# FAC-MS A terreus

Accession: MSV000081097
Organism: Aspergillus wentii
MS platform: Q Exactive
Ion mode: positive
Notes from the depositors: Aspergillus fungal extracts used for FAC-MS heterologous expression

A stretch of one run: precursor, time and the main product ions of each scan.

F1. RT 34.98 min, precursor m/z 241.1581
strong (>30%): 171.0800 241.1580
medium (5-30%): 146.0571 172.0833 185.0957 199.1113 201.1593

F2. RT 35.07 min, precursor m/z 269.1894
strong (>30%): 199.1113 269.1892
medium (5-30%): 157.0645 196.0928 200.1146 205.0981 213.1269 227.1425
weak (<5%): 83.0860 98.9756 116.9859 145.0645 171.0800 185.0959 187.0876 215.1427 226.1130 228.2316 241.1581

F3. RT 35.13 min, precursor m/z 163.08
strong (>30%): 82.0142 100.0245 105.0336
medium (5-30%): 57.0706 89.0600 118.0348 123.0402
weak (<5%): 107.0704 145.0645

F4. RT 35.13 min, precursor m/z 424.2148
strong (>30%): 88.0397 269.1894 287.1997 319.1718
medium (5-30%): 104.1072 187.1115 199.1115 215.1426 227.1427 229.1581 241.1581 243.1740 257.1895 270.1931 288.2028 301.1792 320.1746
weak (<5%): 72.0813 171.0800 189.1269 258.1929 267.1736 302.1822

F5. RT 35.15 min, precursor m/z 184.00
strong (>30%): 84.9601 125.9861
medium (5-30%): 60.9584 69.0341 98.9844 101.9500 102.9705 105.0336 113.9637 119.9604 120.9808 143.9965
weak (<5%): 81.0703 83.0496 95.0858 119.9876 123.0803 127.0153

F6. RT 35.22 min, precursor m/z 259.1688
strong (>30%): 154.9414 172.9520 177.9573
medium (5-30%): 136.9309 172.9426 173.0482 177.9479 189.0907 190.9624 191.0587 195.9584 195.9679 199.1115 219.0537 241.1582 259.1688
weak (<5%): 147.0326 190.9528 242.1616

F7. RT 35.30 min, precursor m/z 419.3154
strong (>30%): 71.0861 149.0230
medium (5-30%): 57.0706 85.1016 108.0445 150.0264
weak (<5%): 118.0862 237.1633

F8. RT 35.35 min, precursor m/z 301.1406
strong (>30%): 269.0437
medium (5-30%): 171.0800 218.9101 241.1580 265.1578 270.0471 283.0594 283.1686
weak (<5%): 301.1410

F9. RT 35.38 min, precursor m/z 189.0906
strong (>30%): 106.9047 147.9308 149.0230
medium (5-30%): 103.9558 189.0906
weak (<5%): 121.9661

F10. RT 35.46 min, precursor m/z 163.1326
strong (>30%): 82.0142 100.0245 105.0336
medium (5-30%): 57.0706 89.0600 118.0349 123.0402

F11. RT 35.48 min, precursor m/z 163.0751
strong (>30%): 82.0142 100.0246 105.0336 163.0749
medium (5-30%): 57.0706 89.0601 118.0349 123.0402
weak (<5%): 83.0860 84.9601 107.0704 145.0645

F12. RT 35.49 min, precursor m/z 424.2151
strong (>30%): 88.0396 257.1892 269.1892 319.1715
medium (5-30%): 187.1113 199.1110 215.1425 227.1424 241.1584 243.1740 258.1923 270.1924 287.1999 301.1790 320.1749
weak (<5%): 81.0703 288.2026

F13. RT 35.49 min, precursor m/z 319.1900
strong (>30%): 189.0905 259.1685
medium (5-30%): 190.0938 195.0283 249.1114 260.1718

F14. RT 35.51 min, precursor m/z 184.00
strong (>30%): 84.9601 125.9862
medium (5-30%): 60.9584 69.0341 95.0858 98.9845 101.9501 102.9705 105.0337 113.9638 119.9604 120.9808 127.0153 143.9965
weak (<5%): 81.0703 119.9876 123.0804

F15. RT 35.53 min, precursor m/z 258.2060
strong (>30%): 189.0906 241.1581
medium (5-30%): 199.1114 203.1063 216.9502
weak (<5%): 81.0703 95.0858 113.0598 198.9395

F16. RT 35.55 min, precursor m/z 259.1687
strong (>30%): 154.9413 172.9519 189.0906 241.1581 259.1686
medium (5-30%): 136.9308 172.9426 173.0481 177.9479 177.9572 190.0939 190.9623 191.0586 195.9583 195.9678 199.1113 203.1064 219.0535 242.1615
weak (<5%): 113.0598 147.0325 190.9528

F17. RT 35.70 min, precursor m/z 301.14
strong (>30%): 269.0438
medium (5-30%): 241.1580 253.1581 270.0472 283.0596 283.1687
weak (<5%): 218.9102

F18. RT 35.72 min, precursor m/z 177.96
strong (>30%): 149.0230
medium (5-30%): 150.0263
weak (<5%): 59.0498

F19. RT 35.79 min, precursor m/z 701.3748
strong (>30%): 311.1746 339.1693 341.1848 359.1953
medium (5-30%): 86.0969 120.0807 184.0729 212.1278 228.1013 230.1174 230.1379 233.1645 261.1591 264.1225 312.1785 323.1745 340.1715 342.1877 351.1686 369.1796 377.2062 387.1909 452.2528
weak (<5%): 360.1978

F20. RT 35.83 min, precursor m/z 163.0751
strong (>30%): 82.0142 100.0245 105.0336
medium (5-30%): 57.0706 89.0601 118.0349 123.0402 163.0749
weak (<5%): 83.0859 119.0540

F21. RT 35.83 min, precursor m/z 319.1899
strong (>30%): 189.0906 195.0284 259.1687
medium (5-30%): 116.0707 190.0939 231.1376 241.1581 249.1115 260.1721 283.1686 301.1790
weak (<5%): 157.0493 203.1062 225.1633

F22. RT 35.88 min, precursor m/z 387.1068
strong (>30%): 135.0438 193.0491 223.0595
medium (5-30%): 149.0594 151.0385 177.0542 195.0648 205.0491 209.0438 224.0629 239.0542 285.0750 304.9635 322.9736
weak (<5%): 194.0521 340.9852

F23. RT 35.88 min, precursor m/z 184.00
strong (>30%): 84.9602 125.9862
medium (5-30%): 60.9584 69.0341 81.0704 95.0859 98.9845 102.9705 105.0337 113.9638 119.9604 120.9808 127.0154 143.9966
weak (<5%): 83.0496 101.9501 121.1012 123.0804 123.1168

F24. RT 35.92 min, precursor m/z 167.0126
strong (>30%): 84.9601 102.9705
medium (5-30%): 120.9808 125.9862

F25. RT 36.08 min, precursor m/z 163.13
strong (>30%): 82.0142 100.0245 105.0336
medium (5-30%): 57.0706 89.0600 118.0348 123.0402

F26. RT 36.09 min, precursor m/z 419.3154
strong (>30%): 71.0861 149.0231
medium (5-30%): 57.0706 85.1016 108.0445 150.0264 209.0440
weak (<5%): 301.1794

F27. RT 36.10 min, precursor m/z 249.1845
strong (>30%): 161.0957
medium (5-30%): 84.9601 118.0777 125.9862 150.0673 160.1244 162.0991 176.1193 184.9693 203.1061 231.1010 249.1842
weak (<5%): 133.1011 163.0272 179.9903 189.0909 196.0746

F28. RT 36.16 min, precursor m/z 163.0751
strong (>30%): 82.0143 100.0246 105.0337
medium (5-30%): 57.0706 89.0601 118.0349 123.0403 163.0750

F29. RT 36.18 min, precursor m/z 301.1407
strong (>30%): 269.0437
medium (5-30%): 123.1167 218.9102 241.1580 270.0471 283.0595 283.1685 283.2049
weak (<5%): 95.0858 109.1013 265.1942 301.1413

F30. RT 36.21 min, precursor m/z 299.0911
strong (>30%): 193.0169 211.0274 299.0909
medium (5-30%): 194.0204 212.0308 229.0381 253.1430 284.0673
weak (<5%): 69.0705 81.0703 84.9601 95.0859 109.1013 123.1167 175.0064 207.1375 216.0330 216.9498 234.0435 235.1326 239.1429 241.1583 254.1461 281.1533 281.1886

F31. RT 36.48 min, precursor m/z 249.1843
strong (>30%): 161.0957
medium (5-30%): 84.9601 109.1013 118.0777 125.9862 150.0672 160.1244 162.0990 176.1194 179.9902 184.9692 189.0907 203.1062 231.1010 249.1843
weak (<5%): 81.0703 95.0859 133.1011 145.0169 163.0274 202.9800

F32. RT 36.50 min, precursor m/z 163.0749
strong (>30%): 82.0142 100.0246 105.0336
medium (5-30%): 57.0706 89.0601 118.0349 123.0403 163.0750
weak (<5%): 145.1008

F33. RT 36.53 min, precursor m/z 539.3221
strong (>30%): 86.0968 120.0807 233.1642
medium (5-30%): 69.0704 166.0859 199.1799 234.1679 261.1592 270.0876 279.1697
weak (<5%): 269.1892

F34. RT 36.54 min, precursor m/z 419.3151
strong (>30%): 71.0861 149.0231
medium (5-30%): 57.0706 85.1016 108.0446 150.0265
weak (<5%): 271.1686

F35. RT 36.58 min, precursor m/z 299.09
strong (>30%): 253.1426 299.0906
medium (5-30%): 207.1373 209.1169 235.1321 254.1460 284.0670
weak (<5%): 81.0703 95.0858 109.1012 175.1111 236.1354 263.1271

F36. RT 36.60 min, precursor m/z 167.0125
strong (>30%): 84.9601
medium (5-30%): 102.9704 120.9808 125.9861

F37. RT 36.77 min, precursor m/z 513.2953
strong (>30%): 293.1124
medium (5-30%): 292.1047 294.1160

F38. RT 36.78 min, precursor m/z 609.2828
strong (>30%): 269.1892
medium (5-30%): 73.0473 189.0324 199.1111 203.0479 245.0583 257.0582 269.0583 270.1925 285.0088 305.0793 323.0895 355.0688
weak (<5%): 142.0318

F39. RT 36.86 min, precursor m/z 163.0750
strong (>30%): 82.0142 100.0246 105.0336
medium (5-30%): 57.0706 89.0601 118.0349 123.0402 163.0749
weak (<5%): 83.0859 145.0645

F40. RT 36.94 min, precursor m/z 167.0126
strong (>30%): 84.9601 102.9705
medium (5-30%): 120.9808 125.9861
